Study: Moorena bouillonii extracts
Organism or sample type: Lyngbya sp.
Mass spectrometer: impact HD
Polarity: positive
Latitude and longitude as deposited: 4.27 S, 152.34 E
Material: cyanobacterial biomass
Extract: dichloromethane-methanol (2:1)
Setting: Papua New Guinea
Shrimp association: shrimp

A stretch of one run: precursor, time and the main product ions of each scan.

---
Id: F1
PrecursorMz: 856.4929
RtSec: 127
peakList:
  243.1559: 4
  244.1186: 6
  272.1153: 11
  292.0879: 4
  325.2387: 11
  357.1727: 100
  358.1765: 23
  405.1416: 36
  406.1447: 8
  452.3440: 30
  453.3479: 9
  484.2770: 23
  485.2804: 6
  532.2449: 8

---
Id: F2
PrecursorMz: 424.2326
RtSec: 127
peakList:
  70.0315: 8
  88.0450: 14
  102.0625: 94
  103.0661: 6
  120.0756: 57
  184.0782: 6
  352.2770: 6
  356.2269: 44
  357.2282: 10
  358.2240: 10
  370.2423: 13
  388.2545: 100
  389.2576: 24
  390.2512: 32

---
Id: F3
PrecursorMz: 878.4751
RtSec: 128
peakList:
  609.2718: 6
  610.2722: 2
  621.3249: 4
  622.3255: 1
  724.3372: 4
  725.3417: 1
  775.4651: 44
  776.4688: 22
  777.4711: 5
  830.5050: 5
  831.5114: 2
  832.4942: 3
  833.4828: 2
  878.4743: 100

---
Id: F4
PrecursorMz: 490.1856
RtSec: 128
peakList:
  114.0278: 38
  120.0758: 42
  146.0582: 47
  184.0769: 100
  198.0943: 37
  237.2061: 29
  311.2465: 33
  388.1728: 51
  390.1700: 29
  404.1713: 40
  406.1682: 28
  426.1472: 23
  454.2650: 22
  458.1751: 23

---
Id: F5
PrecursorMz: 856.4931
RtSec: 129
peakList:
  116.0440: 5
  213.1429: 5
  244.1183: 6
  272.1159: 11
  325.2383: 11
  357.1729: 100
  358.1762: 23
  405.1415: 36
  406.1452: 9
  452.3442: 29
  453.3468: 9
  484.2774: 23
  485.2803: 6
  532.2455: 8

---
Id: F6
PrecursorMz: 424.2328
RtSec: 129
peakList:
  70.0320: 6
  88.0452: 13
  102.0626: 78
  120.0755: 51
  320.2496: 7
  352.2766: 6
  356.2267: 43
  357.2251: 10
  358.2242: 12
  370.2421: 13
  372.2357: 6
  388.2539: 100
  389.2569: 21
  390.2524: 37

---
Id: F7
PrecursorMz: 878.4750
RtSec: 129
peakList:
  609.2720: 6
  610.2756: 2
  621.3248: 5
  622.3310: 2
  724.3372: 5
  725.3386: 2
  775.4649: 43
  776.4686: 22
  777.4733: 5
  830.5062: 5
  831.5141: 3
  832.4894: 3
  833.4913: 2
  878.4750: 100

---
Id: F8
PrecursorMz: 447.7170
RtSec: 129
peakList:
  166.0620: 40
  182.0619: 8
  182.0971: 82
  183.1008: 16
  238.0891: 40
  239.0919: 16
  319.1385: 100
  328.1436: 61
  337.1511: 9
  341.1441: 9
  343.1253: 19
  359.1206: 23
  376.1997: 8
  396.2133: 11

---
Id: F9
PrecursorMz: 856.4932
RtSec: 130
peakList:
  116.0439: 5
  156.0798: 5
  244.1191: 6
  272.1153: 11
  325.2386: 11
  357.1729: 100
  358.1760: 23
  405.1417: 37
  406.1447: 9
  452.3440: 31
  453.3474: 9
  484.2780: 23
  485.2809: 7
  532.2460: 8

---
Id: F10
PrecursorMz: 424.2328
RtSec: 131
peakList:
  70.0314: 8
  88.0447: 12
  102.0628: 79
  120.0758: 50
  184.0783: 10
  320.2490: 6
  356.2273: 51
  357.2229: 12
  358.2242: 16
  370.2440: 16
  372.2345: 6
  388.2542: 100
  389.2564: 22
  390.2516: 30

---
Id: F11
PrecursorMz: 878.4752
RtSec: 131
peakList:
  513.2993: 1
  609.2719: 5
  610.2759: 2
  621.3278: 5
  622.3248: 1
  724.3349: 5
  725.3351: 2
  775.4645: 41
  776.4675: 20
  777.4690: 6
  830.5076: 5
  831.5100: 3
  832.4906: 3
  878.4745: 100

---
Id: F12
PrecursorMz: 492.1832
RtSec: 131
peakList:
  114.0279: 21
  120.0756: 27
  135.0927: 27
  146.0583: 34
  184.0769: 50
  219.1946: 50
  237.2062: 100
  311.2477: 76
  368.1921: 21
  388.1731: 40
  390.1713: 28
  404.1715: 30
  406.1678: 23
  458.1772: 25

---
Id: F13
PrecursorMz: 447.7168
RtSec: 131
peakList:
  153.0292: 10
  166.0636: 30
  182.0980: 80
  183.1022: 10
  238.0903: 54
  239.0927: 33
  294.1970: 15
  319.1384: 100
  328.1443: 59
  343.1232: 14
  359.1170: 16
  396.2093: 20
  444.1193: 10
  445.2473: 9

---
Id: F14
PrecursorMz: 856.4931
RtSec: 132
peakList:
  243.1564: 5
  244.1183: 6
  272.1159: 10
  292.0887: 5
  325.2392: 11
  357.1731: 100
  358.1767: 23
  405.1416: 36
  406.1454: 8
  452.3442: 31
  453.3476: 9
  484.2776: 23
  485.2809: 8
  532.2457: 8

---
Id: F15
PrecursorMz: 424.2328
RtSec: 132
peakList:
  70.0310: 9
  88.0450: 15
  102.0626: 87
  120.0759: 55
  121.0789: 5
  146.0585: 6
  184.0786: 6
  356.2269: 41
  357.2260: 12
  358.2234: 13
  370.2411: 13
  388.2544: 100
  389.2580: 22
  390.2517: 25

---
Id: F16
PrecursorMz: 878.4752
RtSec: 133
peakList:
  513.3033: 2
  609.2722: 5
  610.2758: 2
  621.3261: 6
  622.3298: 2
  676.3657: 2
  724.3375: 5
  775.4653: 45
  776.4688: 20
  777.4705: 6
  830.5090: 6
  831.5147: 3
  832.4897: 2
  878.4760: 100

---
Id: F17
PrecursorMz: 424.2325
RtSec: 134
peakList:
  70.0313: 9
  88.0448: 11
  102.0627: 75
  120.0757: 52
  184.0765: 8
  320.2457: 6
  356.2269: 44
  357.2255: 12
  358.2236: 11
  370.2436: 14
  388.2540: 100
  389.2593: 19
  390.2514: 34
  391.2548: 5

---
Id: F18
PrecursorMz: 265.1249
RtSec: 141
peakList:
  95.0560: 11
  96.9992: 14
  112.9650: 12
  130.9762: 100
  148.9901: 59
  156.0132: 23
  158.9748: 8
  167.0021: 34
  191.0042: 15
  203.0062: 13
  219.0028: 15
  233.0152: 10
  237.0139: 17
  265.1234: 9

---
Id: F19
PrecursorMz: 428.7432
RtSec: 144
peakList:
  100.0829: 100
  116.0423: 20
  121.0388: 36
  150.0697: 18
  180.0291: 20
  182.0455: 12
  243.1571: 11
  298.1632: 13
  308.1947: 22
  390.2544: 49
  391.2576: 12
  392.2676: 12
  397.3011: 11
  426.2911: 24

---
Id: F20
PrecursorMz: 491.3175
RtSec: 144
peakList:
  81.0397: 10
  95.0565: 20
  121.0748: 19
  123.0910: 9
  135.0927: 21
  137.1091: 10
  149.1102: 11
  163.1277: 9
  219.1946: 43
  220.1985: 10
  237.2067: 100
  238.2100: 14
  311.2471: 69
  312.2496: 13

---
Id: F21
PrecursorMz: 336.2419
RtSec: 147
peakList:
  105.0398: 5
  149.0727: 5
  206.0976: 85
  207.0982: 9
  336.2428: 100

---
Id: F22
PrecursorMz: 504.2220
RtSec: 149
peakList:
  350.2589: 11
  368.2265: 21
  386.2395: 100
  387.2426: 27
  388.2369: 26
  389.2394: 7
  422.2168: 43
  423.2165: 6
  424.2130: 28
  432.2664: 10
  468.2451: 48
  469.2495: 11
  470.2439: 14
  504.2228: 8

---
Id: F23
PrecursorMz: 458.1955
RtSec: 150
peakList:
  70.0315: 13
  88.0452: 19
  102.0628: 78
  120.0758: 51
  184.0769: 12
  354.2133: 11
  386.2389: 12
  390.1890: 29
  391.1823: 8
  392.1873: 25
  404.2057: 11
  422.2170: 100
  423.2190: 20
  424.2146: 74

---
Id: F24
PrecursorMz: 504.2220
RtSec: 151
peakList:
  135.0560: 6
  350.2607: 11
  368.2280: 23
  370.2255: 7
  386.2386: 100
  387.2430: 25
  388.2372: 27
  422.2174: 29
  423.2182: 7
  424.2115: 15
  468.2456: 53
  469.2488: 11
  470.2416: 13
  501.3017: 8

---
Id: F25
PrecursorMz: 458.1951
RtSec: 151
peakList:
  88.0449: 20
  102.0625: 100
  114.0280: 15
  120.0757: 63
  146.0574: 14
  184.0776: 24
  198.0942: 12
  354.2110: 19
  390.1890: 41
  392.1848: 30
  404.2069: 14
  422.2165: 100
  423.2204: 21
  424.2131: 74

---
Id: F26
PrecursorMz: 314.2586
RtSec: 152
peakList:
  88.0814: 35
  93.0398: 11
  95.0571: 12
  97.0719: 24
  106.0582: 23
  107.0578: 18
  124.0861: 59
  125.0694: 35
  152.0841: 100
  170.0957: 43
  212.1834: 49
  240.1793: 41
  252.2193: 12
  270.2341: 15

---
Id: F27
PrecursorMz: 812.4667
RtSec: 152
peakList:
  116.0433: 27
  182.0439: 10
  185.1085: 7
  270.1934: 51
  271.1966: 9
  317.1212: 9
  345.1189: 38
  346.1213: 9
  430.1740: 100
  431.1763: 26
  432.1794: 6
  499.2588: 7
  543.2615: 19
  812.4638: 15

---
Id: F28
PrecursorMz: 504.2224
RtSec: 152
peakList:
  350.2609: 11
  368.2281: 30
  369.2315: 9
  386.2387: 100
  387.2427: 22
  388.2367: 34
  422.2164: 38
  423.2231: 7
  424.2133: 24
  432.2688: 7
  468.2465: 44
  469.2492: 11
  470.2425: 13
  501.2973: 7

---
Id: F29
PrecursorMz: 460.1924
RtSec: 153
peakList:
  70.0310: 13
  88.0454: 14
  102.0629: 100
  120.0757: 65
  184.0774: 13
  354.2107: 12
  386.2383: 11
  390.1891: 25
  392.1870: 36
  422.2159: 73
  423.2191: 18
  424.2133: 65
  425.2167: 13
  426.2111: 12

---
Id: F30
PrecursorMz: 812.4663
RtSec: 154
peakList:
  116.0439: 21
  182.0435: 7
  185.1095: 9
  270.1937: 51
  271.1956: 12
  317.1231: 10
  345.1180: 33
  430.1744: 100
  431.1774: 29
  499.2592: 8
  543.2626: 18
  544.2662: 7
  584.3141: 8
  812.4650: 16

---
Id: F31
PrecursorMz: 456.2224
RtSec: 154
peakList:
  88.0454: 15
  102.0627: 54
  114.0274: 12
  120.0756: 45
  146.0582: 14
  184.0770: 28
  354.2126: 20
  370.2072: 18
  390.1882: 52
  392.1879: 24
  404.2070: 18
  406.1893: 16
  422.2163: 100
  424.2145: 25

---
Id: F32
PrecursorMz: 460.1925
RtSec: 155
peakList:
  70.0320: 12
  88.0447: 19
  102.0628: 100
  120.0755: 65
  184.0777: 13
  354.2121: 18
  390.1885: 24
  392.1870: 40
  393.1895: 10
  406.2031: 12
  422.2174: 86
  423.2200: 23
  424.2134: 75
  425.2179: 18

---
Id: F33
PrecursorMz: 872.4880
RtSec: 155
peakList:
  100.0836: 13
  116.0442: 21
  128.0815: 22
  156.0801: 79
  213.1429: 33
  243.1560: 27
  270.1938: 34
  397.3001: 100
  398.3027: 24
  476.1809: 29
  603.2844: 20
  775.4666: 12
  870.5618: 30
  872.4866: 27

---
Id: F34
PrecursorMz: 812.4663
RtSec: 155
peakList:
  116.0438: 22
  137.1094: 7
  185.1103: 8
  270.1934: 49
  317.1218: 10
  345.1179: 34
  346.1202: 7
  383.2818: 6
  430.1748: 100
  431.1761: 23
  432.1717: 7
  543.2650: 18
  584.3127: 7
  812.4689: 13

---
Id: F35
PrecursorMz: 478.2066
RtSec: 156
peakList:
  111.0145: 6
  146.0586: 5
  164.0462: 5
  166.0624: 55
  180.0802: 4
  182.0593: 12
  238.0902: 100
  239.0925: 12
  345.1872: 5
  368.2270: 11
  396.2224: 10
  404.2043: 7
  424.2180: 12
  432.2010: 5

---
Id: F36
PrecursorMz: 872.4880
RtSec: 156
peakList:
  100.0830: 16
  116.0436: 22
  128.0818: 25
  156.0796: 84
  182.0981: 12
  213.1429: 39
  243.1553: 29
  270.1935: 39
  397.2997: 100
  398.3030: 25
  426.1972: 13
  476.1816: 29
  603.2844: 21
  872.4866: 32

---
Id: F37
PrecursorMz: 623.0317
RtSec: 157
peakList:
  289.9323: 5
  331.9450: 8
  351.9525: 6
  393.9635: 15
  413.9712: 10
  415.9660: 10
  455.9834: 15
  457.9799: 5
  475.9904: 15
  477.9854: 27
  540.0042: 75
  541.0076: 9
  558.0148: 24
  623.0324: 100

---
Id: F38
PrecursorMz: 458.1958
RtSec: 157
peakList:
  88.0451: 25
  102.0626: 92
  114.0279: 21
  120.0757: 75
  146.0574: 24
  184.0770: 38
  354.2105: 25
  370.2068: 20
  390.1897: 50
  392.1893: 33
  404.2046: 21
  422.2161: 100
  423.2209: 23
  424.2144: 59

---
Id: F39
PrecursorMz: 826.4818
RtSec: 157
peakList:
  116.0438: 14
  128.0817: 12
  156.0797: 42
  213.1424: 23
  243.1553: 13
  270.1933: 31
  345.1176: 24
  397.2993: 100
  398.3033: 24
  430.1749: 63
  431.1775: 16
  557.2775: 42
  558.2808: 13
  826.4797: 25

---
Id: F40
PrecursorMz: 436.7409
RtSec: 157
peakList:
  100.0833: 100
  101.0866: 6
  116.0435: 28
  121.0386: 19
  137.1080: 14
  150.0687: 13
  164.0499: 7
  180.0275: 8
  201.1050: 8
  243.1557: 23
  268.1605: 16
  270.1933: 15
  354.2917: 10
  397.2985: 17

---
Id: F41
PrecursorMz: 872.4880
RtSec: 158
peakList:
  100.0833: 17
  116.0438: 23
  128.0817: 26
  156.0798: 84
  182.0981: 13
  213.1428: 35
  243.1560: 29
  270.1937: 41
  397.2997: 100
  398.3029: 25
  476.1814: 29
  603.2845: 22
  630.3202: 12
  872.4883: 34

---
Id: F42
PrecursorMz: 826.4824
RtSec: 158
peakList:
  116.0437: 16
  128.0815: 12
  156.0798: 44
  213.1429: 24
  243.1562: 15
  270.1940: 34
  345.1182: 27
  397.2998: 100
  398.3033: 25
  430.1747: 64
  431.1780: 17
  557.2776: 41
  558.2808: 15
  826.4817: 25

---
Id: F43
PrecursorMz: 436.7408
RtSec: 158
peakList:
  100.0832: 100
  101.0868: 8
  116.0439: 33
  121.0383: 22
  137.1084: 17
  150.0681: 13
  164.0495: 8
  180.0274: 7
  201.1049: 11
  243.1562: 25
  268.1602: 11
  270.1932: 17
  355.2501: 6
  397.2995: 24

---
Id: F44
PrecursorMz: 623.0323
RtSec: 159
peakList:
  289.9320: 6
  331.9442: 9
  351.9518: 7
  393.9643: 17
  413.9707: 11
  415.9678: 11
  455.9830: 16
  457.9783: 5
  475.9897: 16
  477.9860: 31
  540.0043: 80
  541.0062: 9
  558.0153: 26
  623.0321: 100

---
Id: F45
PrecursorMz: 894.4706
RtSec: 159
peakList:
  388.2396: 28
  418.2384: 7
  440.2477: 7
  776.4708: 17
  777.4744: 10
  844.4880: 100
  845.4908: 50
  846.4912: 15
  848.4633: 11
  849.4700: 9
  860.4674: 7
  877.4650: 8
  892.4546: 10
  894.4686: 36

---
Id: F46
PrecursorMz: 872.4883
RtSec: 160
peakList:
  100.0832: 18
  116.0438: 23
  128.0818: 26
  156.0798: 85
  182.0983: 12
  213.1427: 36
  243.1560: 31
  270.1937: 41
  397.2999: 100
  398.3029: 25
  476.1814: 28
  603.2844: 22
  630.3218: 12
  872.4871: 35

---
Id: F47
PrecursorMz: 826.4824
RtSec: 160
peakList:
  116.0440: 15
  128.0820: 11
  156.0798: 42
  213.1428: 23
  243.1559: 15
  270.1935: 31
  345.1179: 25
  397.2996: 100
  398.3027: 23
  430.1745: 62
  431.1783: 18
  557.2780: 37
  558.2796: 14
  826.4807: 21

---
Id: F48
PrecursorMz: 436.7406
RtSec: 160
peakList:
  100.0830: 100
  101.0862: 7
  116.0439: 30
  121.0386: 23
  137.1082: 18
  150.0688: 14
  164.0490: 6
  180.0281: 7
  201.1058: 9
  228.0868: 9
  243.1559: 29
  268.1601: 13
  270.1936: 15
  397.2993: 18

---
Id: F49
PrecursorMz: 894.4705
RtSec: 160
peakList:
  388.2394: 29
  389.2418: 8
  418.2380: 9
  440.2466: 7
  776.4711: 20
  777.4734: 9
  844.4872: 100
  845.4909: 51
  846.4932: 13
  848.4655: 11
  849.4681: 9
  877.4647: 8
  892.4562: 7
  894.4680: 37

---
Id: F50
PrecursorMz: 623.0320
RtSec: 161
peakList:
  289.9320: 5
  331.9439: 8
  351.9516: 7
  393.9635: 18
  413.9710: 12
  415.9669: 12
  455.9826: 15
  457.9790: 4
  475.9900: 17
  477.9859: 31
  540.0040: 83
  541.0070: 9
  558.0145: 26
  623.0315: 100

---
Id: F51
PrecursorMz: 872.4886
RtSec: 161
peakList:
  100.0832: 17
  116.0439: 24
  128.0817: 28
  156.0798: 84
  182.0979: 12
  213.1426: 35
  243.1555: 30
  270.1935: 39
  397.2995: 100
  398.3027: 25
  476.1812: 28
  603.2838: 22
  630.3211: 12
  872.4869: 34

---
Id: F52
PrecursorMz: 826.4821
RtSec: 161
peakList:
  116.0437: 14
  128.0818: 11
  156.0800: 42
  213.1428: 23
  243.1557: 13
  270.1935: 31
  345.1180: 26
  397.2996: 100
  398.3026: 25
  430.1744: 63
  431.1774: 16
  557.2771: 39
  558.2798: 15
  826.4811: 26

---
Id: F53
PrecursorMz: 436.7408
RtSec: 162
peakList:
  100.0833: 100
  101.0863: 9
  116.0440: 30
  121.0384: 26
  137.1082: 14
  150.0678: 10
  164.0492: 6
  180.0281: 8
  201.1046: 11
  243.1563: 27
  268.1596: 14
  270.1926: 17
  355.2505: 6
  397.3011: 24

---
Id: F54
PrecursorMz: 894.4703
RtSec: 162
peakList:
  388.2385: 28
  418.2359: 8
  440.2494: 8
  776.4713: 21
  777.4728: 9
  844.4872: 100
  845.4893: 51
  846.4930: 13
  848.4655: 11
  849.4696: 10
  860.4649: 7
  877.4651: 7
  892.4542: 8
  894.4698: 35

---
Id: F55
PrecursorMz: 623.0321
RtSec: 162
peakList:
  289.9319: 5
  331.9449: 9
  351.9519: 6
  393.9641: 16
  413.9714: 11
  415.9672: 10
  455.9837: 16
  457.9802: 5
  475.9905: 17
  477.9865: 31
  540.0046: 80
  541.0065: 9
  558.0156: 26
  623.0322: 100

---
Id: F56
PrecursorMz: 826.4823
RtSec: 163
peakList:
  116.0438: 19
  128.0818: 13
  156.0798: 45
  213.1426: 22
  243.1552: 17
  270.1938: 36
  345.1180: 26
  397.3000: 100
  398.3028: 25
  430.1743: 66
  431.1772: 19
  557.2776: 39
  558.2802: 12
  826.4799: 23

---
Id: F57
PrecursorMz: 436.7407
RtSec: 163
peakList:
  100.0831: 100
  101.0865: 7
  116.0438: 36
  121.0387: 22
  137.1084: 13
  150.0699: 6
  164.0504: 10
  180.0280: 8
  201.1052: 8
  228.0888: 5
  243.1555: 19
  268.1595: 10
  270.1920: 13
  397.2986: 16

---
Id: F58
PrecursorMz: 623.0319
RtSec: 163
peakList:
  289.9316: 4
  331.9445: 9
  351.9512: 7
  393.9635: 16
  413.9713: 10
  415.9668: 10
  455.9835: 16
  457.9798: 5
  475.9897: 17
  477.9862: 31
  540.0045: 86
  541.0068: 9
  558.0150: 27
  623.0319: 100

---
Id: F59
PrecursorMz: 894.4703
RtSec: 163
peakList:
  388.2398: 28
  389.2441: 7
  418.2409: 7
  776.4673: 18
  777.4711: 8
  844.4875: 100
  845.4906: 50
  846.4914: 14
  848.4662: 11
  849.4733: 8
  860.4662: 7
  877.4634: 10
  892.4606: 15
  894.4719: 45

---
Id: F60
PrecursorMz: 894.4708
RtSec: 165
peakList:
  388.2394: 31
  418.2417: 13
  440.2494: 9
  527.3169: 17
  776.4697: 21
  777.4715: 9
  844.4868: 100
  845.4887: 43
  846.4963: 11
  848.4645: 13
  876.4658: 9
  877.4628: 12
  892.5028: 21
  894.4700: 57

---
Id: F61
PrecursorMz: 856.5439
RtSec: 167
peakList:
  156.0800: 1
  196.1144: 1
  213.1447: 1
  270.1949: 1
  357.1737: 2
  397.2987: 3
  398.3035: 1
  433.2614: 1
  446.2581: 4
  447.2661: 1
  460.1843: 1
  460.2770: 2
  511.2603: 1
  856.5447: 100

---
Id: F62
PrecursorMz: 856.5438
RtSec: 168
peakList:
  156.0804: 1
  180.0275: 1
  243.1566: 1
  270.1932: 1
  280.1039: 1
  357.1730: 2
  397.3011: 2
  433.2619: 1
  446.2567: 6
  447.2661: 1
  460.1840: 1
  460.2741: 1
  527.3157: 1
  856.5449: 100

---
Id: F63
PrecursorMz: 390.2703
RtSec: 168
peakList:
  88.0450: 26
  102.0628: 100
  120.0756: 86
  121.0788: 7
  322.2650: 34
  323.2725: 6
  336.2748: 9
  354.2913: 88
  355.2937: 19
  358.2431: 29
  359.2419: 7
  360.2383: 9
  372.2620: 9
  390.2698: 24

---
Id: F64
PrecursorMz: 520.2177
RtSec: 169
peakList:
  153.0297: 7
  164.0481: 3
  186.0934: 3
  198.0947: 48
  199.0980: 4
  220.0779: 19
  280.1035: 100
  281.1070: 12
  348.2449: 5
  384.2240: 10
  386.2227: 3
  402.2343: 5
  466.2286: 3
  484.2408: 7

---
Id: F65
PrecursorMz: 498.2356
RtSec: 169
peakList:
  114.0280: 7
  146.0579: 100
  147.0614: 6
  162.0910: 12
  198.0942: 83
  199.0975: 9
  226.0914: 31
  368.2276: 27
  369.2311: 7
  370.2259: 8
  384.2226: 15
  396.2229: 12
  404.2054: 12
  406.2025: 8

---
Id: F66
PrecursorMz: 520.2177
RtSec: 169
peakList:
  153.0294: 7
  186.0928: 3
  198.0941: 48
  199.0980: 5
  220.0779: 18
  280.1033: 100
  281.1062: 12
  348.2447: 5
  384.2234: 11
  385.2268: 3
  386.2236: 4
  402.2335: 5
  466.2298: 3
  484.2400: 8

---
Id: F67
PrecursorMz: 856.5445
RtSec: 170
peakList:
  156.0805: 1
  196.1161: 1
  280.1024: 1
  357.1713: 2
  397.3001: 2
  433.2595: 1
  446.2560: 4
  447.2622: 1
  460.1840: 2
  484.2418: 1
  520.2172: 1
  699.4694: 1
  853.5877: 1
  856.5438: 100

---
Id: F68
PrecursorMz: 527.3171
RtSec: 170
peakList:
  153.0301: 3
  164.0477: 2
  198.0944: 18
  199.0980: 5
  220.0773: 9
  280.1031: 34
  281.1068: 9
  282.1090: 5
  348.2470: 2
  386.2210: 5
  404.2330: 3
  486.2354: 2
  487.2444: 2
  527.3173: 100

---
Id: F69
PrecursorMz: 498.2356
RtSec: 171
peakList:
  146.0578: 100
  162.0909: 16
  198.0943: 75
  226.0915: 29
  348.2449: 8
  368.2277: 37
  369.2305: 8
  370.2245: 11
  384.2233: 28
  386.2245: 8
  396.2230: 15
  404.2052: 14
  406.2032: 9
  412.2192: 9

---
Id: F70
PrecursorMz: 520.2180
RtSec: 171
peakList:
  153.0295: 14
  164.0470: 7
  180.0797: 6
  186.0931: 5
  198.0944: 48
  208.0767: 5
  220.0782: 18
  280.1031: 100
  281.1061: 13
  348.2450: 7
  384.2237: 23
  386.2232: 6
  402.2334: 7
  484.2397: 8

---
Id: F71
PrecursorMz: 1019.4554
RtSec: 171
peakList:
  153.0297: 9
  280.1032: 71
  281.1072: 9
  384.2235: 11
  466.2285: 16
  468.2319: 6
  484.2401: 62
  485.2436: 16
  486.2381: 19
  520.2174: 100
  521.2203: 26
  522.2146: 60
  523.2183: 13
  524.2139: 9

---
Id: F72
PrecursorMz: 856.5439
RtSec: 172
peakList:
  156.0786: 2
  196.1154: 1
  280.1037: 1
  320.1742: 1
  357.1732: 2
  397.2984: 1
  446.2563: 4
  447.2594: 1
  460.1851: 2
  484.2421: 1
  520.2154: 1
  853.5916: 2
  854.5884: 1
  856.5440: 100

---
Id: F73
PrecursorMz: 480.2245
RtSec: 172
peakList:
  102.0632: 10
  162.0917: 24
  235.1151: 22
  348.2443: 9
  384.2231: 100
  385.2248: 19
  386.2218: 27
  412.2183: 38
  413.2228: 10
  414.2159: 16
  420.1993: 33
  422.1984: 21
  448.1966: 13
  480.2245: 16

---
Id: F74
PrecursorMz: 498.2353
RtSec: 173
peakList:
  146.0581: 100
  162.0909: 21
  198.0943: 75
  226.0913: 28
  368.2275: 48
  369.2311: 11
  370.2249: 14
  384.2228: 43
  385.2262: 9
  386.2227: 11
  396.2243: 19
  404.2050: 20
  406.2027: 14
  412.2187: 16

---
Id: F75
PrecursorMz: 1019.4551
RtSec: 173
peakList:
  153.0298: 9
  280.1033: 58
  281.1070: 8
  384.2231: 13
  466.2296: 18
  468.2316: 6
  484.2401: 61
  485.2437: 16
  486.2380: 19
  520.2177: 100
  521.2203: 24
  522.2151: 59
  523.2180: 15
  524.2143: 9

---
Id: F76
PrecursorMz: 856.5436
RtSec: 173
peakList:
  156.0788: 1
  280.1027: 1
  320.1697: 2
  357.1707: 2
  397.3016: 1
  446.2582: 5
  447.2644: 1
  460.1852: 1
  466.2299: 1
  484.2395: 1
  520.2147: 1
  853.5914: 3
  854.5923: 2
  856.5447: 100

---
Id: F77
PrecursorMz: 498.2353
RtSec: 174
peakList:
  146.0581: 91
  162.0909: 36
  198.0940: 67
  226.0915: 26
  368.2274: 83
  369.2306: 19
  370.2233: 25
  384.2229: 100
  385.2264: 24
  386.2216: 27
  396.2235: 36
  404.2053: 38
  406.2028: 23
  412.2190: 41

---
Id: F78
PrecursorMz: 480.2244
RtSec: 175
peakList:
  102.0622: 10
  130.0611: 10
  162.0911: 30
  384.2233: 100
  385.2259: 21
  386.2216: 25
  412.2179: 39
  413.2219: 11
  414.2170: 14
  420.2000: 30
  421.2055: 10
  422.1970: 20
  448.1964: 16
  480.2231: 15

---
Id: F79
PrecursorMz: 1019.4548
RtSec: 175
peakList:
  153.0297: 14
  184.0751: 10
  271.0899: 9
  280.1032: 32
  384.2235: 20
  466.2290: 23
  484.2401: 59
  485.2437: 15
  486.2376: 17
  520.2175: 100
  521.2209: 25
  522.2149: 60
  523.2180: 15
  527.3160: 12

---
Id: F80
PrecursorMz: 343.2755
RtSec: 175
peakList:
  81.0379: 52
  93.0397: 47
  95.0552: 88
  97.0707: 40
  107.0578: 63
  109.0737: 47
  121.0749: 97
  123.0904: 34
  135.0927: 100
  149.1094: 76
  163.1269: 47
  233.2103: 88
  251.2221: 59
  325.2638: 52

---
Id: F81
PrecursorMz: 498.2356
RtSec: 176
peakList:
  130.0610: 18
  146.0580: 41
  162.0912: 33
  198.0943: 20
  368.2280: 73
  369.2310: 16
  370.2240: 20
  384.2230: 100
  385.2260: 20
  386.2213: 25
  396.2234: 30
  404.2060: 27
  406.2030: 20
  412.2190: 36

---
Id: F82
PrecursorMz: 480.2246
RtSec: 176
peakList:
  102.0625: 10
  130.0617: 13
  162.0912: 37
  384.2234: 100
  385.2264: 24
  386.2218: 26
  412.2192: 45
  413.2227: 10
  414.2175: 13
  420.2006: 32
  422.1978: 23
  448.1973: 16
  450.1952: 9
  480.2250: 18

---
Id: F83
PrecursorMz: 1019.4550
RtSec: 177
peakList:
  153.0301: 18
  184.0751: 13
  224.0731: 12
  271.0898: 11
  384.2228: 26
  466.2288: 29
  484.2402: 58
  485.2439: 13
  486.2381: 17
  520.2173: 100
  521.2207: 24
  522.2148: 60
  523.2173: 13
  527.3167: 29

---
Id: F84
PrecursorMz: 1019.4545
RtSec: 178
peakList:
  153.0298: 19
  184.0750: 13
  224.0733: 13
  271.0900: 11
  384.2236: 27
  466.2286: 31
  484.2404: 59
  485.2435: 15
  486.2392: 18
  520.2180: 100
  521.2208: 24
  522.2155: 56
  523.2192: 13
  527.3162: 26

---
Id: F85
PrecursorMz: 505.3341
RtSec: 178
peakList:
  95.0563: 18
  121.0749: 19
  135.0924: 24
  149.1098: 26
  233.2111: 73
  251.2226: 100
  252.2261: 19
  325.2638: 81
  326.2680: 19
  384.2232: 96
  385.2271: 28
  386.2230: 62
  466.2282: 42
  468.2290: 23

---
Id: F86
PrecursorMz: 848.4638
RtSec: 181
peakList:
  156.0804: 1
  210.1328: 2
  363.1288: 1
  397.2927: 1
  444.1853: 1
  448.1851: 1
  579.2620: 6
  580.2627: 2
  620.4298: 1
  694.3258: 10
  695.3283: 4
  696.3254: 1
  845.4857: 1
  848.4642: 100

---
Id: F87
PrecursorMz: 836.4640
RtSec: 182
peakList:
  327.2182: 2
  359.1313: 1
  412.1610: 1
  426.2910: 2
  444.1900: 2
  527.3137: 1
  571.2946: 1
  593.2762: 13
  594.2777: 5
  595.2791: 2
  682.3251: 9
  683.3269: 3
  834.4481: 4
  836.4636: 100

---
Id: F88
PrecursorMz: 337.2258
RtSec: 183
peakList:
  81.0390: 10
  95.0561: 12
  109.0734: 9
  126.1035: 9
  149.0705: 22
  235.1143: 44
  261.2101: 11
  263.1495: 11
  278.2361: 38
  279.2365: 8
  296.2470: 100
  297.2493: 15
  335.1155: 18
  335.1787: 9

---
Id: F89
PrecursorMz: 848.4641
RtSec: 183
peakList:
  210.1315: 17
  211.1353: 3
  280.1794: 2
  341.2351: 3
  440.3065: 3
  515.3173: 1
  579.2606: 4
  580.2643: 1
  620.4270: 6
  621.4301: 2
  694.3265: 13
  695.3293: 5
  696.3322: 2
  848.4639: 100

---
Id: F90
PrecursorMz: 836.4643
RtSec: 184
peakList:
  327.2180: 1
  359.1350: 1
  412.1604: 2
  426.2894: 2
  444.1909: 2
  571.2930: 1
  593.2764: 14
  594.2799: 5
  595.2787: 1
  680.3100: 1
  682.3254: 9
  683.3279: 3
  834.4489: 7
  836.4633: 100

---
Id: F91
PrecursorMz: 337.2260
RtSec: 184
peakList:
  81.0378: 7
  95.0549: 9
  109.0725: 8
  121.0750: 7
  149.0688: 6
  168.1184: 8
  235.1150: 77
  236.1184: 10
  261.2089: 11
  278.2360: 45
  279.2362: 10
  296.2468: 100
  297.2482: 20
  335.1763: 6
